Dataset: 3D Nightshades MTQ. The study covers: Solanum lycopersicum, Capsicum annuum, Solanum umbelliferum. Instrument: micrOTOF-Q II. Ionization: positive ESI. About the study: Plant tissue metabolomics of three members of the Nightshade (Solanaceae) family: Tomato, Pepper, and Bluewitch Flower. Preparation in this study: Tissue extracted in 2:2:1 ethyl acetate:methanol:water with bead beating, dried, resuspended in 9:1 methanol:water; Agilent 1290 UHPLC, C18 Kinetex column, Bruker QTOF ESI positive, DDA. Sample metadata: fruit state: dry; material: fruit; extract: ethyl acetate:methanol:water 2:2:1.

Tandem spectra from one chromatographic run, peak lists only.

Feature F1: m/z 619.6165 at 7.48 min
1) 310.3113; 100
2) 268.3012; 55
3) 311.3146; 21
4) 269.3041; 10
5) 254.2495; 6
6) 312.3231; 5
7) 540.0056; 5
8) 240.2354; 4
9) 226.2238; 3
10) 477.9856; 2

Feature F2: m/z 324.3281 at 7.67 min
1) 284.2953; 100
2) 282.3192; 97
3) 242.2506; 47
4) 285.2986; 29
5) 228.2327; 23
6) 283.3322; 19
7) 198.2197; 12
8) 212.2340; 12

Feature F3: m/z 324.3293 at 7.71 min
1) 282.3166; 100
2) 283.3208; 24
3) 242.2487; 21
4) 324.3286; 20
5) 284.2968; 12
6) 212.2357; 5
7) 254.2479; 5
8) 285.2927; 4
9) 243.2474; 4
10) 97.0952; 4
11) 240.2548; 3
12) 116.1062; 2
13) 184.1997; 2
14) 170.1847; 2
15) 226.2375; 2

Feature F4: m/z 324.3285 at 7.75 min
1) 282.3177; 100
2) 283.3191; 30
3) 324.3297; 26
4) 268.2620; 10
5) 284.2981; 10
6) 270.2858; 8
7) 116.1034; 8
8) 226.2533; 8
9) 256.2653; 6
10) 240.2662; 5
11) 212.2406; 4
12) 95.0860; 3
13) 100.1133; 3
14) 242.2461; 2
15) 254.2472; 2
16) 97.0895; 2
17) 109.1024; 2

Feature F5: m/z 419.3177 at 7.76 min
1) 219.1399; 100
2) 419.3160; 18
3) 220.1434; 13
4) 159.1165; 10
5) 161.0936; 10
6) 133.1009; 8
7) 163.0778; 7
8) 177.1254; 7
9) 135.1110; 5
10) 173.1325; 5
11) 131.0839; 4
12) 105.0699; 4
13) 121.0970; 4
14) 201.1323; 4
15) 117.0700; 3
16) 119.0857; 3
17) 143.0864; 2
18) 191.1436; 2
19) 151.0760; 2
20) 144.0902; 2
21) 186.1009; 2
22) 107.0850; 2

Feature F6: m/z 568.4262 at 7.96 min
1) 476.3650; 100
2) 119.0855; 88
3) 145.1007; 77
4) 157.1016; 75
5) 209.1333; 69
6) 312.3282; 66
7) 133.1010; 62
8) 131.0842; 55
9) 159.1161; 53
10) 173.1326; 52
11) 105.0682; 49
12) 121.1006; 46
13) 197.1343; 45
14) 171.1159; 43
15) 237.1644; 42
16) 143.0857; 42
17) 207.1166; 40
18) 223.1477; 40
19) 183.1178; 39
20) 185.1325; 37
21) 181.0992; 37
22) 199.1489; 37

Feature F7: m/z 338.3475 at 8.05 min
1) 303.3059; 100
2) 321.3151; 80
3) 296.3297; 55
4) 95.0828; 53
5) 121.1005; 46
6) 135.1170; 44
7) 107.0839; 40
8) 93.0681; 37
9) 114.0911; 32
10) 97.0934; 30
11) 100.0744; 28
12) 125.0971; 26
13) 109.0994; 25
14) 111.0832; 23
15) 322.3211; 20
16) 304.3100; 19
17) 320.3320; 19
18) 149.1330; 16
19) 128.1086; 12
20) 226.2233; 12
21) 268.2627; 12
22) 247.2451; 12

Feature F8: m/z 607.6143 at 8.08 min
1) 270.2804; 100
2) 271.2842; 25
3) 380.2584; 11
4) 314.2134; 7
5) 284.2953; 3
6) 315.2157; 3
7) 265.1990; 3
8) 128.0675; 3
9) 605.4198; 3
10) 194.1203; 3
11) 326.3460; 2
12) 338.3349; 2
13) 109.1001; 2

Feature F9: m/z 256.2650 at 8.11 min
1) 256.2652; 100
2) 213.2342; 6
3) 212.2350; 5

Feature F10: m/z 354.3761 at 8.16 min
1) 354.3710; 100
2) 228.2359; 21
3) 242.2448; 17
4) 270.2649; 8
5) 256.2740; 6
6) 116.1070; 6
7) 144.1496; 5
8) 312.3401; 5
9) 352.2706; 5

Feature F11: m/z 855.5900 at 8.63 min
1) 855.5977; 100
2) 305.2476; 4
3) 306.2537; 3
4) 139.0719; 1
5) 121.0988; 1
6) 343.1660; 1
7) 247.2134; 1
8) 271.1521; 1
9) 577.3623; 1
10) 277.1887; 1
11) 707.9921; 1
12) 307.2527; 1

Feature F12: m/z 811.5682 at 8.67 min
1) 811.5684; 100
2) 419.2343; 2
3) 305.2515; 2
4) 205.1210; 2
5) 101.0658; 2
6) 573.4758; 2
7) 808.5457; 2
8) 475.2849; 1
